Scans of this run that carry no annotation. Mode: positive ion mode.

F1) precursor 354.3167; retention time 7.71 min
    99.0706;1128
    113.0551;1171
    117.0738;1150
    223.2025;1019
    230.1193;976
    313.2468;1041
    313.2927;1475
    314.2934;1561
    317.2104;1041
    331.2996;10000
    332.3058;2169
    333.2747;1410
    338.3208;1128
    354.3175;7417

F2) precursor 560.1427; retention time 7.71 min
    211.0325;1500
    260.1429;1368
    285.0458;1105
    300.0656;1105
    303.0691;1815
    329.2483;1421
    356.0839;1315
    361.0047;1368
    363.3346;1421
    413.3046;1342
    423.7631;1736
    499.2412;1368
    509.5209;1157
    560.1373;10000

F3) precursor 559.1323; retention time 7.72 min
    217.0471;442
    285.0408;608
    286.9893;292
    299.0885;331
    299.1524;363
    302.0598;371
    357.0753;379
    373.1169;323
    376.9886;308
    397.0280;316
    493.2334;355
    556.4973;482
    557.2802;418
    559.1338;10000

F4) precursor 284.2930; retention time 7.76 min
    102.0939;6047
    110.1006;3838
    124.1239;6512
    125.1337;8953
    198.1741;4885
    240.2333;7212
    243.2421;6047
    244.0952;9418
    244.2495;5582
    265.2505;4303
    266.0766;10000

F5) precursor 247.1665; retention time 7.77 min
    124.0853;10000
    125.0860;880
    126.0877;597
    148.0839;510
    206.1431;673
    231.1117;739
    247.1637;6362

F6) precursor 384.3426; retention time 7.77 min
    80.9470;1648
    154.1331;2417
    208.2115;1465
    233.2148;1428
    321.3169;2124
    327.1744;1648
    338.3462;10000
    338.4058;439
    339.3451;2893
    340.3579;1428

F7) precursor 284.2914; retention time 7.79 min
    167.0928;10000
    198.8574;6960
    243.2362;6524
    246.8687;2610
    247.2417;6960
    267.1297;5220

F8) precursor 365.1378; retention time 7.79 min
    211.0595;1978
    304.0314;989
    326.0152;2014
    363.1872;1245
    365.1398;10000

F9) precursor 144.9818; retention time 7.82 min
    103.9480;1315
    103.9780;231
    121.9319;1636
    121.9592;10000
    122.9620;302
    123.9626;276
    131.9161;289
    131.9596;680
    132.9488;407

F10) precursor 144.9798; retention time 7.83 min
    103.9524;1053
    121.9630;10000
    122.9701;318
    123.9622;225
    131.9591;787
    144.9783;9658

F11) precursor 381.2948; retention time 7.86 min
    97.0628;1613
    180.1132;948
    223.0911;806
    272.9484;524
    336.1417;363
    341.9275;1230
    369.4108;948
    378.1155;242
    379.2740;1693
    381.2892;10000

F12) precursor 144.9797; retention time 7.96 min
    103.9532;668
    121.9651;10000
    122.9670;210
    123.9644;246
    131.9612;1322
    144.9803;8462

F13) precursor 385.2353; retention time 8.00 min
    125.0232;2592
    157.0780;5184
    165.0468;6912
    293.1308;10000
    327.2258;4813
    338.3376;5431
    365.1746;9133
    383.1713;6665
    383.2212;4443

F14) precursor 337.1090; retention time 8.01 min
    90.9793;349
    184.8949;240
    235.1102;392
    293.1784;407
    313.0257;429
    319.1547;160
    319.2992;363
    335.2729;160
    337.1079;10000

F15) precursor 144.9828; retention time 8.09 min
    103.9561;792
    121.9662;9302
    123.9612;242
    131.9598;1047
    144.9812;10000

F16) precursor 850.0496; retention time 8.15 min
    233.9648;992
    301.2634;911
    327.2315;894
    359.9416;862
    451.9609;2114
    523.9708;862
    543.9295;911
    655.9764;1301
    675.9756;2830
    676.0144;1870
    695.9981;1268
    808.0182;10000
    809.0243;1886
    850.0527;4016

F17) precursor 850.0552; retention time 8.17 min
    175.9864;1248
    309.1311;936
    317.9493;1747
    329.9736;1139
    384.9659;1061
    451.9644;1528
    523.9551;1030
    543.9716;1217
    635.9832;1466
    675.9649;1716
    808.0045;10000
    808.9997;3948
    810.0253;967
    850.0461;3635

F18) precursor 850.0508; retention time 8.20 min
    175.9872;819
    216.9660;1526
    237.9361;1187
    254.8259;862
    271.9590;819
    335.9366;862
    355.1240;847
    431.9705;904
    472.9255;1215
    675.9915;961
    693.9772;918
    807.9934;10000
    808.9908;3276
    850.0435;2795

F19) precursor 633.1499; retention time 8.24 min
    88.0482;808
    224.0710;967
    229.0388;869
    285.0140;796
    303.0588;771
    357.0751;1493
    371.0910;1016
    373.1069;2203
    375.1069;1236
    377.0786;685
    448.1299;746
    573.4784;783
    630.5499;710
    633.1513;10000

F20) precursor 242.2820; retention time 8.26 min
    83.0926;844
    97.1022;1054
    202.9800;557
    227.0273;903
    242.2813;10000

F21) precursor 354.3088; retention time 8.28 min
    101.0663;2600
    125.0665;2564
    181.0848;2051
    193.0913;1758
    237.1136;1905
    239.2362;1940
    247.1996;2051
    311.8766;2344
    313.2770;1978
    329.9658;1978
    331.3000;10000
    332.2977;3627
    337.0900;2234
    349.3036;1940

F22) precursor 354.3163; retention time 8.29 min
    89.0422;668
    95.0148;920
    99.0596;445
    115.0596;1009
    131.0866;757
    157.0838;935
    280.0682;712
    294.2105;816
    313.2894;2389
    314.2939;1083
    331.2957;10000
    332.2937;712
    349.3176;831
    352.2356;949

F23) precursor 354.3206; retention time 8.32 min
    87.0411;1533
    99.0630;1809
    117.0670;1558
    131.0823;1332
    147.0800;1959
    148.0811;1206
    272.9757;1633
    315.1570;1231
    317.7604;1783
    331.3007;10000
    332.3091;3669
    333.2971;1458
    336.3198;1658
    354.3234;7134

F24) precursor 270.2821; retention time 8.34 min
    110.0716;2764
    173.1612;1355
    213.0965;2250
    228.0385;1355
    228.2321;1301
    247.9712;1870
    251.1004;1437
    252.1271;1301
    270.2859;10000

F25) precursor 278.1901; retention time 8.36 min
    166.0914;6147
    179.1022;2595
    191.0907;2710
    195.1303;1832
    217.1128;1641
    219.1698;2175
    256.0629;1335
    260.1399;1565
    261.1900;2023
    278.1913;10000

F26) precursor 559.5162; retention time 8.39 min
    81.0338;811
    200.1630;228
    239.0419;469
    249.1203;773
    267.1437;684
    319.2507;570
    343.1128;583
    347.2644;634
    365.2852;177
    376.7426;291
    552.3136;152
    556.5322;431
    559.5232;10000

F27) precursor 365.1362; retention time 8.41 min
    129.0661;934
    183.0568;981
    185.8863;696
    251.0933;728
    306.1423;1140
    309.1995;823
    331.1857;538
    347.1039;617
    362.1247;823
    363.1608;807
    363.2457;854
    365.1340;10000

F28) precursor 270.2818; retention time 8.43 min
    247.2202;787
    251.2433;995
    252.1989;1019
    270.2786;10000

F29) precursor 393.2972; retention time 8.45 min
    149.0215;2118
    167.0287;726
    206.1012;983
    223.1287;923
    318.3394;605
    329.1810;817
    337.2344;1014
    391.2005;348
    391.2987;983
    393.2953;10000

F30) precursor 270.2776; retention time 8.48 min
    95.2009;10000

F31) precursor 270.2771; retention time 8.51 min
    113.0527;1304
    113.0962;1454
    143.1061;1780
    181.1237;2030
    189.1462;1554
    197.0798;2206
    209.0729;677
    270.2740;10000

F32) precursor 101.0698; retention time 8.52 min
    100.0762;1910
    101.0708;10000
    101.5158;312

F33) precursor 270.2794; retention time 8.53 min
    97.0651;1633
    99.0397;603
    230.1312;1482
    233.2176;1080
    237.2209;1256
    251.1946;1231
    254.2183;905
    270.2755;10000

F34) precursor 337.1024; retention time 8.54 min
    111.1156;10000
    125.1309;6669
    149.1308;4273
    183.0913;4273
    212.2101;3847
    226.2181;3077
    237.1532;4872
    242.8445;5554
    249.1478;4017
    308.9025;4359
    321.1354;3163
    322.3247;3418
    335.1752;6326
    335.2124;3847

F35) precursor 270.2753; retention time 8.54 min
    229.2230;1904
    251.2507;476
    253.2194;1602
    270.2733;10000

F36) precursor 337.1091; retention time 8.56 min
    97.0622;4950
    121.1003;8888
    125.0974;4950
    153.1358;7776
    156.1316;4444
    218.1127;5656
    226.2319;8888
    240.2504;5759
    251.1182;4444
    268.2717;10000
    279.2119;5859
    303.3159;8588
    321.3327;4950
    335.1979;5556

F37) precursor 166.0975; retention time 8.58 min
    120.0813;951
    125.0837;2032
    166.1005;10000

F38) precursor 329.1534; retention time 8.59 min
    171.1375;3538
    197.0728;2115
    251.1308;2153
    270.2730;1307
    273.0527;1000
    281.8064;807
    283.1573;1808
    284.8038;2115
    327.1316;1384
    327.1674;3154
    327.2613;1769
    329.1570;10000

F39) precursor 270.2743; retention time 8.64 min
    230.0142;922
    230.2150;1877
    240.2113;887
    244.0697;2083
    270.2774;10000

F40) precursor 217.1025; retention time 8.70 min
    194.9427;1326
    215.0884;1268
    217.1003;10000

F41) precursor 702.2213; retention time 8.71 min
    223.0578;3728
    225.0493;2108
    281.0473;1339
    285.0063;2489
    299.0610;2788
    355.0633;3738
    356.0652;2054
    371.1028;10000
    372.0995;1628
    373.1053;1755
    429.0742;2245
    445.1257;3811
    446.1161;1429
    447.1411;1349

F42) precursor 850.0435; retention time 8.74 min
    117.0952;726
    299.9417;484
    543.9563;500
    563.9581;428
    583.9711;386
    584.0023;412
    655.9891;644
    675.9825;598
    676.0257;500
    807.9985;10000
    808.9879;1293
    809.0540;742
    809.9851;417
    850.0518;4617

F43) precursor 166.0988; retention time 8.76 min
    124.0897;1932
    166.1009;10000

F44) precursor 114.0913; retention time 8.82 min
    113.1061;3257
    114.0321;3303
    114.0889;10000

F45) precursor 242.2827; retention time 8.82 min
    241.1079;1311
    242.2452;1131
    242.2862;10000

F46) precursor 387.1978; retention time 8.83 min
    141.1243;10000
    171.1695;4810
    327.0725;3922
    341.1969;4683
    342.2016;6452
    349.0574;6836
    384.9198;1771
    385.1936;7844
    385.2488;5823
    385.2865;7086
    385.3345;5694

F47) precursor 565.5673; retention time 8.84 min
    171.0667;1059
    261.1788;876
    282.2814;6890
    283.2813;1072
    309.3247;1006
    310.3096;10000
    311.3242;980
    324.1548;667
    327.3402;3242
    337.1046;850
    563.3555;732
    563.4031;915
    563.4795;823
    565.5737;7476

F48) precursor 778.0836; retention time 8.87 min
    99.0412;1172
    203.1293;1615
    313.1938;1194
    335.9466;1504
    371.1071;1372
    426.1779;1792
    433.0865;1239
    495.3951;1792
    541.9648;2058
    561.9651;1217
    693.9924;10000
    694.9924;1327
    736.0342;3694
    778.0846;2544

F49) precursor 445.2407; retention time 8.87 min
    113.0748;1742
    123.1118;1403
    173.0806;1063
    193.1261;1222
    233.2241;724
    263.1334;1222
    290.1121;1154
    320.1572;837
    399.2376;1765
    442.2974;1041
    443.2468;1289
    443.3543;950
    443.4475;792
    445.2376;10000

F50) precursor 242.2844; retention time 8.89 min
    223.2073;1794
    226.1736;1082
    242.2805;10000

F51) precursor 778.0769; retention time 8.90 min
    117.0905;3418
    166.1268;2363
    175.1299;2786
    215.9770;3037
    224.0678;2827
    297.9404;6411
    383.2443;2913
    541.9532;2405
    561.9790;4092
    563.3674;3628
    675.5792;2532
    693.9934;10000
    695.0211;3882
    736.0626;5020

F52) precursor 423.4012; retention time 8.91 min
    81.0717;2026
    95.0887;1219
    109.1041;1582
    137.1373;1351
    149.1409;1763
    151.1399;1367
    163.1489;1681
    203.1779;5073
    231.2143;1367
    257.2231;1334
    296.8343;1252
    329.1864;1532
    421.2426;1334
    423.3996;10000

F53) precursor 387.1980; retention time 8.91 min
    158.1139;1095
    201.1523;1119
    230.1037;1166
    237.1467;595
    255.1137;1166
    277.2142;1500
    327.3070;1333
    352.2244;976
    385.1625;2047
    385.2268;1262
    385.2546;1285
    385.2915;833
    387.2025;10000

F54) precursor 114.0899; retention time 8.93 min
    113.0437;1305
    114.0903;10000
    114.2129;441

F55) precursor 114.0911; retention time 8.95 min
    114.0665;504
    114.0923;10000

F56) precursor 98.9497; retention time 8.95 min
    98.0688;2122
    99.0559;10000
    99.4003;555

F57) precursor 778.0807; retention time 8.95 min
    87.0448;1913
    203.1327;1990
    233.1770;1812
    285.0217;2041
    309.2295;1683
    393.3529;1556
    452.9484;1531
    541.9834;2271
    561.9811;3699
    694.0046;10000
    694.9965;2524
    736.0468;4106
    737.0508;2729
    778.0917;6660

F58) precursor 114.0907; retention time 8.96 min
    113.0563;1000
    113.0760;557
    114.0904;10000

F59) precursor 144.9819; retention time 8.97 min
    103.9559;1056
    121.9656;10000
    131.9606;744
    144.9813;8574

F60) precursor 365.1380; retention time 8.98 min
    91.9277;2647
    160.0751;7058
    185.1140;10000
    206.1119;7502
    237.1065;4263
    305.1651;7202

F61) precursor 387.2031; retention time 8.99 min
    167.0657;4186
    181.1594;3499
    195.0887;2313
    227.2260;3936
    237.0955;4123
    267.1467;2750
    283.1690;2250
    318.3087;3312
    326.2052;4438
    346.0775;3124
    349.9311;3873
    385.2120;4438
    385.2441;10000
    385.2932;7435

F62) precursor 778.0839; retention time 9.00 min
    87.0422;1003
    135.1016;1159
    248.9351;1038
    308.9879;1869
    317.9359;1142
    371.1089;1956
    407.3050;1177
    445.1262;1021
    561.9648;1281
    693.9755;10000
    694.9930;2422
    736.0493;5483
    762.5611;1038
    778.0805;5225

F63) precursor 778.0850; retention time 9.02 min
    175.1288;1332
    255.1507;1394
    261.1799;1578
    317.9465;2991
    355.0656;1455
    359.9489;1558
    395.2215;1660
    421.1818;1353
    449.9496;1353
    523.9338;1373
    693.9852;10000
    736.0070;2090
    775.2662;1332
    778.0957;2500

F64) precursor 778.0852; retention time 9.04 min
    87.0478;2737
    117.0900;1329
    277.2133;1092
    285.1878;1092
    320.2217;1614
    320.9338;1440
    417.2638;1440
    449.9665;1155
    541.9763;2231
    693.9908;10000
    694.9966;1566
    736.0400;4304
    737.0516;1124
    778.0795;4431

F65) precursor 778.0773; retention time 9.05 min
    88.0451;1344
    173.1160;1292
    175.1267;1414
    315.9562;1449
    317.9333;1624
    355.0787;1798
    357.9498;2007
    445.1128;1361
    541.9588;1309
    561.9836;2164
    693.9886;10000
    694.9886;2844
    736.0223;4661
    778.0803;2654

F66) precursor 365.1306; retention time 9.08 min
    206.8920;1511
    289.2050;1511
    293.1284;861
    303.1539;861
    331.1307;628
    347.2285;1511
    363.2206;442
    365.1338;10000

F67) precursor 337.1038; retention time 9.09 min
    83.0835;864
    97.0668;642
    114.0929;1262
    128.1071;875
    149.1291;698
    223.0988;886
    263.1627;521
    268.2620;687
    282.2481;443
    319.2870;443
    321.3030;554
    335.1578;952
    335.1881;1041
    337.1050;10000

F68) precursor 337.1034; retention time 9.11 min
    178.0887;1111
    181.0926;2029
    303.2921;1111
    335.1794;1281
    337.1001;10000

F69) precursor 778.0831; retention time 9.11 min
    225.0458;2181
    299.0652;3755
    300.0650;2335
    355.0698;7046
    356.0759;2500
    359.0176;2026
    371.0994;10000
    373.0953;2026
    429.0997;2212
    430.0904;1986
    446.1168;2284
    561.9871;2047
    694.0042;5483
    778.0801;2026

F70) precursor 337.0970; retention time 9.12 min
    149.0919;5000
    163.0841;8379
    163.1370;10000
    177.0857;5000
    185.1000;8504
    219.1188;4127
    240.2298;6625
    274.1778;5000
    280.1583;9248
    291.1597;7627
    291.2185;6625
    303.2878;4624
    321.3147;8003
    335.1840;7251

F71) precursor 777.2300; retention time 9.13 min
    297.0902;2866
    299.0585;6147
    355.0560;3979
    356.0817;5322
    371.1039;4248
    372.0904;2866
    373.0662;2151
    373.1074;3047
    429.0882;3208
    430.0677;2510
    445.1124;4033
    446.1437;2258
    693.9890;10000
    736.0379;3889

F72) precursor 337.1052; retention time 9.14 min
    205.0587;1964
    221.1134;1111
    240.2304;1137
    252.0326;1318
    265.1426;1215
    279.1339;1576
    291.1459;956
    293.1807;1602
    296.2927;2170
    303.2818;905
    317.1227;1395
    317.1709;1033
    335.1963;1421
    337.1052;10000

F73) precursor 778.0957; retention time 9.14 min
    244.9350;1672
    299.0569;2069
    355.0818;1586
    371.0851;2241
    371.1003;2137
    372.1098;2156
    429.9684;1604
    445.1129;2137
    449.9468;1655
    561.9569;2000
    693.9889;10000
    694.9988;1724
    736.0454;2690
    778.0900;2913

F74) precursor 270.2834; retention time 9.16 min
    234.2619;8335
    235.1647;8692
    251.1977;4405
    253.1499;6195
    253.1667;6552
    253.2126;7503
    254.1602;10000

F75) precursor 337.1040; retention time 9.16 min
    97.0741;1516
    100.1107;3074
    191.1038;2090
    212.2130;2583
    267.1760;2500
    278.1363;1107
    291.1876;2008
    321.3248;3936
    335.2353;2050
    337.1056;10000

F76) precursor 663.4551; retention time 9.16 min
    327.0887;4136
    328.0766;1906
    383.1421;5840
    384.1666;1608
    439.1982;6714
    440.2143;2189
    495.2620;7607
    496.2760;2028
    551.3343;5566
    552.3204;1892
    552.3544;1189
    607.4058;4460
    608.3943;2244
    663.4455;10000

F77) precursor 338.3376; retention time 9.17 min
    111.1284;5091
    114.0918;4631
    135.1248;10000
    142.1187;4444
    177.0621;3982
    219.1411;4536
    255.2441;3982
    279.1329;8984
    287.1997;3240
    291.1805;5464
    321.2253;3056
    321.2557;3427
    321.2792;4813
    321.3366;3333

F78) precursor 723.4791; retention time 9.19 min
    327.0898;1746
    383.1474;1251
    439.2112;3323
    440.2052;1211
    495.2682;4080
    496.2795;1617
    551.3400;3142
    552.3508;1432
    607.3919;2148
    663.3539;1100
    663.4692;10000
    664.4819;4333
    665.4704;941
    685.4385;1720

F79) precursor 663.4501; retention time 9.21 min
    251.0456;1213
    327.0734;4314
    328.0676;621
    383.1301;4141
    384.1395;592
    439.1916;3926
    440.2045;678
    495.2470;4456
    496.2593;1643
    551.3161;2957
    552.3259;1887
    607.3824;2476
    608.3915;1055
    663.4418;10000

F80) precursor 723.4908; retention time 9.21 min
    327.0747;1105
    383.1321;3623
    439.1923;3794
    440.2144;767
    495.2604;3997
    496.2596;2166
    551.3145;2622
    552.3354;1234
    607.3726;3223
    608.3898;2100
    663.4487;10000
    664.4496;4126
    665.4348;887
    685.4228;1901

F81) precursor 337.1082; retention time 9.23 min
    97.0980;10000
    100.0796;7470
    111.1135;6745
    157.0745;7709
    212.2026;7470
    223.2063;7830
    278.0552;4458
    303.3107;4336
    321.3140;5061
    335.1812;4818

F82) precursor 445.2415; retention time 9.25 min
    109.0637;2812
    149.0176;4524
    167.0262;2661
    183.1368;2472
    223.0588;837
    230.8994;2015
    245.2323;2206
    357.2231;494
    387.1725;2852
    429.0679;1901
    430.0924;1027
    443.2415;2966
    443.3282;3955
    445.2443;10000

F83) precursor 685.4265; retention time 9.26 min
    117.0908;10000
    123.0854;3173
    175.1349;4329
    204.1165;2405
    249.0991;2934
    253.1765;2741
    277.1786;2597
    287.1499;2356
    371.1017;2115
    496.2815;2212
    608.4026;2259
    626.4573;2741
    683.4769;2164
    683.5294;2788

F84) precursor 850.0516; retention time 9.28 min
    117.0860;1020
    175.1326;665
    291.2201;554
    319.9343;837
    355.0736;576
    372.1072;571
    543.9677;754
    655.9977;626
    675.9991;649
    676.0382;587
    808.0106;10000
    808.1188;549
    809.0023;1802
    850.0575;3115

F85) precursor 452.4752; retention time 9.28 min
    123.0813;912
    127.1523;369
    151.1094;893
    169.0776;1456
    222.9537;563
    289.2492;1185
    291.1857;544
    312.3438;544
    391.3494;524
    395.1820;796
    423.3355;679
    452.4784;10000

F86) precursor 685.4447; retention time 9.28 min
    215.1600;1589
    233.1799;1631
    300.0679;1440
    311.3405;1144
    316.1872;1144
    328.0820;975
    359.0219;1271
    483.3661;1060
    498.2668;1144
    522.1501;1123
    597.9462;1271
    683.5023;1165
    683.5413;1038
    685.4382;10000

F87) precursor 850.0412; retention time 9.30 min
    117.0909;1095
    175.1329;1689
    175.9881;588
    233.1725;652
    319.9230;687
    432.9467;571
    462.0263;681
    543.9772;582
    675.9814;2493
    694.0261;705
    807.8809;769
    808.0104;10000
    809.0128;1812
    850.0499;3757

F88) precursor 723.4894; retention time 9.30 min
    327.0665;1407
    383.1225;1448
    439.1864;4331
    495.2635;4634
    496.2617;2275
    551.3168;3254
    552.3270;2400
    607.3857;2869
    608.3972;1504
    609.3831;1683
    663.4469;10000
    663.5356;1559
    664.4510;5283
    685.4208;1752

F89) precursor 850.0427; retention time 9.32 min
    117.0918;1698
    175.1374;941
    176.1418;740
    233.1589;654
    247.9323;631
    291.2009;608
    543.9547;746
    563.9340;769
    655.9714;923
    675.9977;1124
    807.8692;1360
    807.9891;10000
    808.9845;1882
    850.0549;4160

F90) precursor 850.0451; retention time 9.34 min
    117.0902;1614
    175.1252;1862
    227.9111;814
    233.1696;876
    283.2550;509
    291.1977;443
    319.9220;400
    371.0884;519
    465.3202;457
    655.9801;552
    675.9555;1309
    675.9975;900
    807.9886;10000
    809.0020;1318

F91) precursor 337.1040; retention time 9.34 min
    151.1494;1375
    163.1486;2084
    220.0038;1153
    221.1129;1752
    275.0817;953
    277.1583;1198
    282.2776;1198
    296.2860;909
    296.3267;1619
    308.1678;1086
    321.1834;2328
    321.2899;820
    335.1716;1774
    337.1024;10000

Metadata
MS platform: maXis
Preparation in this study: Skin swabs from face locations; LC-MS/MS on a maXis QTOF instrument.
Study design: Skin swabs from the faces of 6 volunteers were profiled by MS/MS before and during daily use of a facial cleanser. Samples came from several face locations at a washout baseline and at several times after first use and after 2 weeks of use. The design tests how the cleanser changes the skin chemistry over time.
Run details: run type: pooled QC
Data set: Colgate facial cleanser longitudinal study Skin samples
